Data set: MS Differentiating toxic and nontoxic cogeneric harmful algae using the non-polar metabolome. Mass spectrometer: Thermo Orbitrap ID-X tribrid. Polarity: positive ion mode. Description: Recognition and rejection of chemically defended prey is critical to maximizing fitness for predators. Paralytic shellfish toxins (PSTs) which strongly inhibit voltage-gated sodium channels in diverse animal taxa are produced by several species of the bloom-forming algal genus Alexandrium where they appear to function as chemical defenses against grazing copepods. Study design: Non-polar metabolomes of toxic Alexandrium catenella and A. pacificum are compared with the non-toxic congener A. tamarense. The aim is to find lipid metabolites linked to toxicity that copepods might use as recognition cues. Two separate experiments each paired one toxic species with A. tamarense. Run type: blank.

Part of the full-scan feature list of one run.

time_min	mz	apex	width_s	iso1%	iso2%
3.05	596.510	3.4e5	4	33	-
3.05	666.633	3.1e5	4	45	12
3.05	886.619	1.7e5	4	79	26
3.05	324.326	9.6e4	3	-	-
3.06	610.525	3.6e5	4	35	-
3.07	429.387	1.1e5	4	25	-
3.07	438.349	5.4e4	5	-	-
3.08	726.573	1.4e5	3	-	-
3.08	626.598	1.2e5	7	46	-
3.08	421.329	1.2e5	8	27	-
3.08	580.515	6.9e4	4	-	-
3.08	598.468	5.9e4	4	-	-
3.09	506.420	4.7e5	10	31	-
3.09	520.436	2.7e5	12	-	-
3.09	465.377	2.2e5	8	-	-
3.09	399.347	1.0e5	5	28	-
3.09	312.326	7.2e4	7	-	-
3.09	396.456	6.0e4	4	-	-
3.09	422.294	5.3e4	7	-	-
3.09	247.167	1.5e5	31	-	-
3.09	444.405	1.2e5	8	-	-
3.09	822.630	1.1e5	3	-	-
3.09	467.371	7.8e4	4	-	-
3.09	424.897	7.6e4	17	-	-
3.09	278.893	5.5e4	17	-	-
3.09	490.447	5.3e4	3	-	-
3.09	218.920	5.1e4	17	-	-
3.10	552.483	2.9e5	4	35	-
3.10	288.922	1.9e5	13	-	-
3.10	462.415	1.6e5	4	30	-
3.10	385.361	9.9e4	3	-	-
3.10	173.448	8.4e4	7	-	-
3.10	320.256	8.3e4	4	-	-
3.10	374.303	8.1e4	6	-	-
3.10	498.901	7.6e4	10	-	-
3.10	778.632	7.5e4	5	53	-
3.10	507.471	5.6e4	4	-	-
3.11	786.588	4.0e5	4	57	13
3.11	408.308	2.8e5	4	24	-
3.11	406.329	2.5e5	5	30	-
